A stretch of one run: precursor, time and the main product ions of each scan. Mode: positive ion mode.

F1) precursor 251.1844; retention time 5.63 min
59.0497:271 | 98.9843:129 | 101.0598:65 | 120.0567:194 | 149.0229:999 | 150.0261:36 | 177.0547:35 | 186.9219:47 |
194.9414:35 | 214.9172:154 | 232.9274:110

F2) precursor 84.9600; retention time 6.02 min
56.9654:999 | 67.0172:109 | 67.0547:150 | 84.9598:183

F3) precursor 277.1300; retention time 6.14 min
87.0079:32 | 105.0184:47 | 111.0078:45 | 114.0912:56 | 115.0388:171 | 129.0179:183 | 133.0493:106 | 157.0491:999 |
158.0525:60

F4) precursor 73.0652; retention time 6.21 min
51.4949:76 | 53.4203:83 | 55.0549:426 | 56.0501:107 | 56.9654:208 | 66.7906:85 | 73.0653:999

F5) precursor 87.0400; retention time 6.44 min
56.9654:999 | 59.0498:82 | 60.0812:94 | 70.0656:411

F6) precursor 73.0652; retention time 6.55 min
50.9640:82 | 51.4937:89 | 55.0548:654 | 62.0952:89 | 68.3862:93 | 69.4865:95 | 73.0653:999

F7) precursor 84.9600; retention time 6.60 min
56.9654:999 | 67.0170:111 | 67.0546:139 | 84.9600:412

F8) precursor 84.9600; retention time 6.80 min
56.9654:999 | 67.0170:82 | 67.0546:162 | 84.9601:410

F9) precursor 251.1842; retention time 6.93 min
59.0497:299 | 95.0856:32 | 98.9846:73 | 101.0597:41 | 120.0570:156 | 149.0230:999 | 162.0991:46 | 177.0537:52

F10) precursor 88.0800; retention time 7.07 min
56.9654:999 | 70.0656:322

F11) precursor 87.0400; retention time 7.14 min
56.9655:917 | 58.0658:122 | 59.0496:180 | 70.0657:999

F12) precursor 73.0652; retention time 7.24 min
50.1112:67 | 50.4517:63 | 51.4879:62 | 55.0549:175 | 56.0500:64 | 58.4961:73 | 60.2621:79 | 68.7511:96 |
68.9464:74 | 69.5344:75 | 73.0652:999

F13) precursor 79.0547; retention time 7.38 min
50.2142:65 | 55.9805:63 | 56.9652:119 | 61.0112:190 | 61.6215:71 | 63.9983:999 | 74.1727:72

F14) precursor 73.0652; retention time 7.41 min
55.0549:118 | 58.0746:80 | 70.9977:69 | 73.0652:999

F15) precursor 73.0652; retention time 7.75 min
53.4187:126 | 54.2216:95 | 55.0549:224 | 55.8243:97 | 56.0500:145 | 57.0702:102 | 73.0652:999

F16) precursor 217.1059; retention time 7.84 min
57.0704:40 | 67.0546:32 | 69.0704:615 | 71.0858:27 | 83.0492:141 | 83.0857:87 | 89.0601:169 | 93.0700:33 |
95.0852:47 | 101.0596:80 | 111.0439:391 | 111.1167:407 | 129.0542:84 | 129.0691:41 | 131.0011:84 | 139.0747:84 |
149.0116:47 | 153.0909:30 | 155.0699:853 | 173.0804:782 | 174.0831:35 | 175.9765:29 | 176.9831:31 | 181.0848:30 |
199.0955:88 | 217.1049:999

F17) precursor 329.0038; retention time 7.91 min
91.0545:320 | 98.9842:999 | 114.0909:56 | 149.0230:207 | 211.7959:31

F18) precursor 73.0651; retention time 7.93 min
51.5527:122 | 55.0550:158 | 56.0502:149 | 63.8587:94 | 66.9788:102 | 67.6656:95 | 73.0653:999

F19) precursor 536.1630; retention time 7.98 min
73.0472:118 | 120.9445:62 | 127.9574:59 | 149.0448:410 | 167.0552:272 | 169.0919:70 | 190.8188:59 | 239.0950:88 |
281.0515:392 | 299.0605:999 | 300.0606:97 | 344.9739:103

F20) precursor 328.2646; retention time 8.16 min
75.0266:307 | 93.0368:108 | 95.0854:38 | 98.9843:999 | 109.1015:36 | 114.0913:34 | 117.0730:41 | 125.0964:32 |
156.0438:34 | 211.0755:79 | 253.0864:32 | 268.2630:164 | 286.2186:34 | 304.2314:33

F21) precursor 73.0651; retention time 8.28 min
55.0549:144 | 56.0502:127 | 65.8867:72 | 73.0652:999

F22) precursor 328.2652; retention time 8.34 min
75.0265:766 | 93.0367:236 | 95.0859:30 | 98.9843:999 | 111.0807:32 | 117.0732:138 | 123.0800:38 | 256.1096:33 |
286.2183:67 | 304.2300:162

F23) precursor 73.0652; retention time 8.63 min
53.8108:141 | 54.0311:157 | 54.1634:182 | 56.8848:169 | 57.0705:172 | 58.2691:200 | 59.1537:168 | 62.2258:160 |
66.3733:168 | 68.2260:146 | 69.4729:161 | 73.0653:999

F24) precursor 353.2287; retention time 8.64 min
54.0835:39 | 64.9107:36 | 74.0970:53 | 95.0857:51 | 291.6786:82 | 335.2173:102 | 353.2276:999

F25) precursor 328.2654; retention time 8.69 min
75.0266:999 | 93.0368:342 | 98.9844:424 | 117.0731:190 | 286.2202:52 | 304.2289:193

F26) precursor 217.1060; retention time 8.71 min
55.0548:110 | 67.0547:40 | 69.0704:440 | 79.0545:53 | 81.0703:32 | 83.0494:132 | 83.0859:99 | 89.0598:44 |
93.0702:54 | 95.0856:26 | 97.1015:315 | 101.0599:98 | 107.0861:183 | 111.0440:404 | 111.1169:237 | 125.0958:378 |
127.0753:28 | 129.0546:33 | 135.0806:54 | 153.0903:87 | 155.0698:852 | 171.1015:28 | 173.0805:667 | 174.0836:33 |
199.0955:47 | 217.1048:999

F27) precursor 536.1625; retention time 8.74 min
73.0472:119 | 149.0448:423 | 150.0426:75 | 167.0544:120 | 184.0722:115 | 219.2394:91 | 247.8965:72 | 281.0505:381 |
299.0598:999 | 344.9732:159 | 463.3454:88

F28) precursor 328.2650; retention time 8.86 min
75.0265:999 | 93.0368:327 | 98.9842:320 | 117.0728:191 | 286.2184:107 | 304.2285:170

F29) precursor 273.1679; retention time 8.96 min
67.0545:62 | 69.0706:66 | 79.9004:70 | 81.0700:98 | 84.9459:68 | 93.0699:61 | 95.0855:118 | 109.1019:83 |
123.1177:78 | 149.1323:105 | 173.1465:75 | 198.1598:68 | 218.2389:76 | 243.9691:85 | 273.1658:999

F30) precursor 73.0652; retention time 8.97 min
53.6344:67 | 54.2573:72 | 55.2667:72 | 56.0499:90 | 56.3156:68 | 57.7126:69 | 63.9600:80 | 65.3994:85 |
73.0652:999

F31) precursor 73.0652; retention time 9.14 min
56.0499:126 | 56.7011:108 | 73.0652:999

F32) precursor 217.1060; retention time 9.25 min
55.0549:24 | 69.0704:310 | 83.0496:144 | 89.0601:35 | 90.0215:21 | 95.0857:33 | 101.0601:44 | 111.0440:322 |
111.1166:210 | 123.0804:24 | 129.0547:26 | 155.0698:662 | 156.0743:25 | 173.0803:699 | 199.0962:34 | 217.1049:999

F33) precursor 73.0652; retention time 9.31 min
50.7461:136 | 70.4556:156 | 73.0653:999

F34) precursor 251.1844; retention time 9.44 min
59.0498:361 | 70.0181:33 | 81.0702:45 | 94.9327:31 | 98.9840:140 | 101.0599:147 | 120.0569:54 | 134.1257:35 |
144.9912:44 | 149.0230:999

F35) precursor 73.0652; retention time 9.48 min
51.4358:108 | 51.8045:112 | 55.5308:110 | 57.1775:116 | 59.2428:123 | 64.8519:134 | 65.4527:116 | 73.0652:999

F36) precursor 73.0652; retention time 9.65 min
56.1804:170 | 56.3825:208 | 60.4034:200 | 60.5741:218 | 65.2094:223 | 73.0653:999

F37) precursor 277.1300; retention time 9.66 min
105.0181:46 | 111.0077:30 | 114.0914:41 | 115.0388:168 | 129.0180:175 | 133.0491:112 | 139.0023:38 | 157.0490:999 |
158.0526:53

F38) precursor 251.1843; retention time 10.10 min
59.0497:353 | 98.9844:49 | 101.0599:158 | 149.0226:999 | 152.1280:40 | 178.1809:49

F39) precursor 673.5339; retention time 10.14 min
75.0265:999 | 93.0369:258 | 117.0729:309 | 286.2199:113 | 304.2289:226 | 328.2659:110

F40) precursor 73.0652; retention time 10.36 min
60.2656:125 | 63.2953:113 | 63.5918:150 | 73.0652:999

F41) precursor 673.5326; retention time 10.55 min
75.0265:999 | 93.0367:318 | 117.0729:360 | 286.2179:115 | 304.2288:192 | 328.2648:79

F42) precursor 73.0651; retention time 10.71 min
50.6380:498 | 50.6646:512 | 51.6728:453 | 56.4617:495 | 67.6715:504 | 73.0652:999

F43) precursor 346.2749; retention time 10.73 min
75.0265:999 | 76.0259:31 | 93.0368:276 | 117.0728:223 | 230.2105:45 | 242.2288:44 | 286.2184:460 | 287.2208:67 |
304.2289:570 | 305.2315:86

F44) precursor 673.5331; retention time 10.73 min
75.0265:999 | 93.0368:250 | 117.0728:431 | 286.2182:133 | 304.2287:194 | 328.2640:86

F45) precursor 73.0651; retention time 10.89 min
52.2518:294 | 59.4121:307 | 63.7770:354 | 66.6763:347 | 73.0652:999

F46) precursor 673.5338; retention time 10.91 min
75.0265:999 | 93.0369:290 | 117.0729:384 | 267.1223:64 | 286.2190:122 | 304.2290:257 | 323.1833:50 | 328.2645:100 |
360.2363:36

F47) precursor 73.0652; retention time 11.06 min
52.6368:278 | 53.4217:364 | 55.0549:343 | 73.0653:999

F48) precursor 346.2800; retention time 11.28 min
75.0265:999 | 93.0368:291 | 117.0728:295 | 230.2105:50 | 286.2184:485 | 287.2212:66 | 304.2289:789 | 305.2315:142

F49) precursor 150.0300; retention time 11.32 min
59.0498:403 | 73.0652:725 | 89.0600:141 | 121.0282:78 | 150.0264:999

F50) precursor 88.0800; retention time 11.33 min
55.9222:30 | 70.0654:162 | 72.0448:103 | 73.9256:37 | 88.0760:999

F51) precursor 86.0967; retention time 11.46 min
71.0735:422 | 86.0966:999

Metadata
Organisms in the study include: Bacteria, Fungi
Instrument: Q Exactive Plus
Study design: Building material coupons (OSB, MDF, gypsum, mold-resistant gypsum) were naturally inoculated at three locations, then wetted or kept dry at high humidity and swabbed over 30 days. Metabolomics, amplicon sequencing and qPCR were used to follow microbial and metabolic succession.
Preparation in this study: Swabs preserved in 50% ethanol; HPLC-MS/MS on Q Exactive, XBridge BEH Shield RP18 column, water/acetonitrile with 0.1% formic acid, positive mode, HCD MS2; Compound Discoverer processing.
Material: building material coupon swab
Setting: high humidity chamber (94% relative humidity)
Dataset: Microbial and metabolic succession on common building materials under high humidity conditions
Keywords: metabolomics, built environment
